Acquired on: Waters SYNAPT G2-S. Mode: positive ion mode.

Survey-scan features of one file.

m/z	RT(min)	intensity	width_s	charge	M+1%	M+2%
709.119	2.61	2.3e2	15	-	-	-
360.383	2.63	3.3e2	10	-	-	-
501.476	2.63	3.1e2	6	-	-	-
282.048	2.63	3.1e2	8	-	-	-
360.950	2.63	3.0e2	25	-	-	-
375.096	2.64	4.6e2	12	-	-	-
360.330	2.64	3.1e2	11	-	-	-
305.153	2.64	2.9e2	11	-	-	-
125.024	2.64	2.6e2	14	-	-	-
781.148	2.66	4.4e2	8	-	-	-
416.031	2.66	3.3e2	46	-	-	-
312.153	2.66	3.3e2	19	-	-	-
169.965	2.66	2.9e2	13	-	-	-
294.170	2.66	2.5e2	19	-	-	-
488.503	2.68	5.0e2	27	-	-	-
803.235	2.68	4.9e2	21	-	-	-
706.131	2.68	4.1e2	12	-	-	-
591.374	2.68	2.5e2	8	-	-	-
474.464	2.69	3.9e2	11	-	-	-
373.180	2.69	2.6e2	48	-	-	-
637.459	2.72	2.8e2	28	-	-	-
533.335	2.72	2.5e2	22	-	-	-
195.183	2.72	2.5e2	12	-	-	-
333.066	2.72	2.5e2	11	-	-	-
154.084	2.72	2.3e2	20	-	-	-
273.164	2.72	2.2e2	33	-	-	-
149.023	2.74	3.9e2	11	-	-	-
352.122	2.76	2.8e2	11	-	-	-
497.226	2.76	2.3e2	10	-	-	-
473.448	2.76	2.3e2	9	-	-	-
342.013	2.76	2.3e2	33	-	-	-
422.466	2.77	5.6e2	56	-	-	-
570.595	2.77	4.7e2	6	-	-	-
346.126	2.81	2.6e2	50	-	-	-
764.205	2.81	2.3e2	37	-	-	-
266.995	2.83	2.3e2	18	-	-	-
503.100	2.84	3.6e2	53	1	47	-
199.178	2.84	3.4e2	19	-	-	-
413.260	2.84	2.7e2	30	-	-	-
664.448	2.84	2.3e2	10	-	-	-
762.219	2.88	4.7e2	7	1	61	-
258.274	2.89	4.2e2	16	-	-	-
780.151	2.89	3.7e2	9	-	-	-
453.203	2.89	2.8e2	53	-	-	-
332.936	2.89	2.8e2	7	-	-	-
360.383	2.89	2.3e2	13	-	-	-
240.229	2.91	4.8e2	41	-	-	-
725.219	2.91	2.9e2	10	-	-	-
376.927	2.91	2.4e2	23	-	-	-
333.012	2.91	2.3e2	11	-	-	-
187.123	2.95	2.8e2	15	-	-	-
726.221	2.95	2.5e2	14	-	-	-
415.035	2.96	3.8e2	9	-	-	-
277.102	2.96	3.8e2	25	-	-	-
403.407	2.99	2.8e2	46	-	-	-
614.170	2.99	2.8e2	15	-	-	-
613.178	3.01	5.5e2	19	-	-	-
312.360	3.01	3.2e2	8	-	-	-
708.125	3.01	2.4e2	13	-	-	-
332.294	3.03	2.6e2	10	-	-	-
658.498	3.03	2.4e2	15	-	-	-
763.204	3.04	4.5e2	10	-	-	-
782.145	3.06	6.0e2	12	1	25	-
543.561	3.06	2.3e2	21	-	-	-
706.115	3.08	3.8e2	12	-	-	-
571.591	3.08	3.7e2	50	-	-	-
706.130	3.08	2.9e2	7	-	-	-
688.180	3.09	4.3e2	21	-	-	-
305.153	3.11	2.6e2	13	-	-	-
837.234	3.13	3.3e2	6	-	-	-
430.432	3.13	2.6e2	22	-	-	-
365.152	3.13	2.6e2	61	-	-	-
247.163	3.13	2.5e2	33	-	-	-
460.476	3.16	4.5e2	5	-	-	-
666.578	3.16	2.5e2	25	-	-	-
148.085	3.16	2.3e2	44	-	-	-
763.207	3.18	5.0e2	22	-	-	-
418.238	3.18	3.9e2	11	-	-	-
253.226	3.18	2.5e2	22	-	-	-
800.230	3.20	3.7e2	12	-	-	-
192.135	3.20	2.4e2	17	-	-	-
407.178	3.21	2.3e2	18	-	-	-
783.136	3.23	3.8e2	16	-	-	-
294.167	3.23	3.2e2	15	-	-	-
445.285	3.23	2.8e2	5	-	-	-
374.373	3.26	3.0e2	8	-	-	-
361.136	3.26	2.5e2	14	-	-	-
373.182	3.26	2.3e2	27	-	-	-
623.294	3.26	2.2e2	9	-	-	-
837.223	3.28	5.1e2	25	-	-	-
217.102	3.28	4.8e2	26	-	-	-
395.161	3.28	2.3e2	32	-	-	-
284.990	3.28	2.3e2	32	-	-	-
785.225	3.29	3.4e2	37	-	-	-
133.022	3.29	3.2e2	46	-	-	-
344.982	3.29	2.9e2	7	-	-	-
577.361	3.29	2.5e2	8	-	-	-
637.381	3.29	2.4e2	12	-	-	-
295.125	3.29	2.3e2	9	-	-	-
402.406	3.31	5.8e2	14	-	-	-
